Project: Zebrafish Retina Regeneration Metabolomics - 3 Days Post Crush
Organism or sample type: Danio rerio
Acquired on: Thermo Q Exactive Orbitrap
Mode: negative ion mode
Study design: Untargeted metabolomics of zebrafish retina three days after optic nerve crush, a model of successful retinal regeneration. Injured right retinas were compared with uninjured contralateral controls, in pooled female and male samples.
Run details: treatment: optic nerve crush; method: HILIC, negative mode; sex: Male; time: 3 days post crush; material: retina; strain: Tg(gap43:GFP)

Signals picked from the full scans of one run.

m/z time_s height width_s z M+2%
145.086 316 1.2e5 94 - -
419.050 316 1.0e5 12 - -
112.998 316 9.4e4 48 - -
296.993 316 7.5e4 10 - -
269.089 317 6.7e5 8 1 -
242.052 317 2.4e5 7 - -
196.910 317 8.9e4 23 - -
471.042 317 7.8e4 10 - -
178.037 318 8.8e5 7 1 -
118.926 318 5.7e5 15 - -
101.060 318 4.0e5 7 - -
146.982 318 3.7e5 14 - -
290.946 318 2.3e5 13 - -
326.006 318 2.0e5 14 - -
290.895 318 1.8e5 13 1 -
236.005 318 1.4e5 15 - -
116.931 318 9.3e4 12 - -
208.986 318 8.3e4 5 - -
129.055 319 7.2e5 8 - -
313.053 319 3.3e5 13 1 -
389.039 319 2.9e5 13 - -
340.968 319 2.5e5 16 - -
283.042 319 2.5e5 12 - -
123.008 319 1.7e5 52 - -
148.979 319 1.3e5 13 - -
253.031 319 1.1e5 12 - -
201.906 319 9.9e4 12 - -
368.872 319 9.6e4 13 - -
314.931 319 9.3e4 14 - -
226.969 319 9.1e4 18 - -
335.953 319 7.2e4 23 - -
112.003 319 7.0e4 51 - -
153.060 319 6.5e4 5 - -
89.025 320 1.2e6 8 1 -
185.012 320 8.0e5 19 - -
247.014 320 5.3e5 18 1 -
143.071 320 4.1e5 47 - -
135.075 320 3.3e5 4 - -
148.043 320 3.0e5 8 - -
228.942 320 2.0e5 16 - -
196.902 320 1.6e5 14 - -
201.124 320 1.5e5 4 - -
346.990 320 1.4e5 12 - -
395.056 320 1.1e5 9 - -
157.050 320 8.1e4 68 - -
270.889 320 7.3e4 9 - -
348.986 320 7.2e4 9 - -
272.884 321 1.3e6 15 - -
312.893 321 1.2e6 13 - -
195.906 321 9.6e5 14 - -
75.008 321 8.7e5 35 - -
310.892 321 8.4e5 6 - -
309.893 321 8.0e5 13 - -
306.894 321 7.7e5 5 - -
204.965 321 7.0e5 16 - -
146.965 321 6.2e5 17 - -
191.019 321 5.2e5 25 - -
205.963 321 4.8e5 10 - -
129.018 321 4.6e5 14 - -
314.895 321 4.4e5 5 - -
308.892 321 4.2e5 14 - -
311.893 321 4.0e5 14 - -
171.946 321 3.7e5 18 - -
192.911 321 3.6e5 14 - -
313.932 321 3.4e5 14 - -
167.001 321 2.8e5 18 - -
206.961 321 2.7e5 12 - -
263.990 321 2.6e5 18 - -
350.861 321 2.4e5 14 - -
236.953 321 2.3e5 14 - -
99.008 321 1.9e5 36 - -
295.995 321 1.5e5 12 - -
317.977 321 1.4e5 8 - -
292.081 321 1.3e5 4 - -
316.980 321 1.3e5 7 - -
187.007 321 1.2e5 22 - -
238.870 321 1.2e5 4 - -
170.091 321 1.2e5 10 - -
228.916 321 1.1e5 5 - -
237.871 321 1.0e5 5 - -
114.935 321 9.6e4 10 - -
329.018 321 8.3e4 16 - -
180.066 322 7.3e5 5 - -
127.014 322 2.9e5 45 - -
137.024 322 2.6e5 39 - -
142.998 322 2.0e5 20 - -
240.871 322 1.7e5 4 - -
234.915 322 1.4e5 13 - -
162.893 322 1.3e5 4 - -
125.096 322 9.1e4 61 - -
160.892 322 8.9e4 5 - -
159.893 322 8.6e4 8 - -
182.032 322 8.1e4 5 - -
110.024 322 7.4e4 46 - -
239.872 322 7.2e4 4 - -
189.976 323 6.5e5 6 - -
227.059 323 6.0e5 12 - -
135.075 323 3.7e5 8 - -
208.950 323 3.2e5 4 - -
116.021 323 7.0e4 88 - -
218.015 324 1.3e6 4 - -
412.967 324 1.7e5 4 - -
333.952 324 1.4e5 5 - -
314.990 324 1.3e5 4 - -
162.019 324 9.1e4 49 - -
338.930 325 1.3e6 5 - -
284.979 325 1.2e6 5 - -
156.994 325 1.1e6 4 - -
240.953 325 9.1e5 5 - -
156.986 325 8.5e5 6 - -
480.934 325 7.9e5 4 1 -
172.985 325 7.6e5 5 - -
156.984 325 4.1e5 5 - -
578.911 325 3.5e5 4 - -
234.085 325 3.4e5 5 - -
132.946 325 2.8e5 5 - -
128.959 325 2.0e5 4 - -
580.909 325 1.7e5 4 - -
171.006 325 1.4e5 4 - -
678.887 325 1.2e5 4 - -
185.082 325 8.5e4 30 - -
431.929 325 8.5e4 4 - -
213.016 325 8.1e4 9 - -
127.049 325 6.9e4 57 - -
141.055 325 6.6e4 50 - -
238.994 326 1.2e6 4 - -
336.972 326 1.0e6 4 - -
646.878 326 1.0e6 4 - -
156.996 326 6.3e5 6 - -
648.875 326 5.0e5 4 - -
156.969 326 3.9e5 4 - -
157.011 326 3.8e5 4 - -
143.970 326 3.0e5 5 - -
676.889 326 2.6e5 4 - -
314.981 326 1.3e5 5 - -
75.008 327 8.6e5 5 - -
215.010 327 6.4e5 52 - -
143.107 327 5.2e5 4 - -
176.092 327 2.5e5 4 - -
299.099 328 1.1e6 4 - -
129.055 328 7.5e5 18 - -
209.067 328 6.6e5 4 - -
227.059 328 5.2e5 4 - -
208.950 328 3.7e5 4 - -
181.071 328 3.1e5 6 - -
137.024 328 3.0e5 15 - -
126.030 328 2.9e5 55 - -
89.016 328 1.2e5 6 - -
303.988 328 1.0e5 7 - -
155.071 328 8.0e4 76 - -
173.118 328 7.7e4 47 - -
243.968 329 5.1e5 6 - -
537.009 329 4.8e5 3 - -
105.037 329 3.9e5 4 - -
133.013 329 3.9e5 4 - -
148.990 329 2.5e5 6 - -
221.012 329 2.1e5 3 - -
662.024 329 2.0e5 4 - -
177.957 329 1.8e5 5 - -
558.991 329 1.3e5 5 - -
178.037 329 9.2e4 5 - -
134.091 329 9.1e4 32 - -
789.415 329 8.2e4 9 - -
96.008 329 7.2e4 7 - -
101.023 330 7.2e5 57 - -
287.995 330 5.6e5 7 1 -
115.920 330 3.6e5 6 - -
188.949 330 3.5e5 4 - -
306.087 330 3.4e5 5 - -
312.893 330 1.9e5 4 - -
198.004 330 1.8e5 4 - -
171.946 330 1.7e5 5 - -
257.984 330 1.6e5 5 - -
99.925 330 1.3e5 7 - -
179.955 330 9.4e4 4 - -
250.020 330 8.2e4 7 - -
122.024 330 7.7e4 27 - -
300.968 330 6.5e4 5 - -
154.017 331 1.4e6 5 - -
194.906 331 1.3e6 6 - -
171.066 331 1.2e6 4 - -
145.050 331 1.2e6 6 1 -
123.048 331 1.2e6 6 - -
167.065 331 1.1e6 5 - -
124.010 331 1.1e6 4 - -
133.013 331 1.1e6 3 - -
118.040 331 8.8e5 6 - -
278.982 331 8.7e5 4 - -
159.939 331 8.1e5 8 1 -
124.010 331 7.1e5 5 - -
309.088 331 6.7e5 5 - -
624.068 331 5.7e5 4 - -
134.894 331 5.6e5 5 - -
205.922 331 5.3e5 5 - -
184.073 331 5.2e5 4 - -
149.054 331 5.1e5 5 - -
187.097 331 4.4e5 5 - -
165.019 331 4.0e5 5 - -
129.018 331 3.9e5 5 - -
521.035 331 3.8e5 4 - -
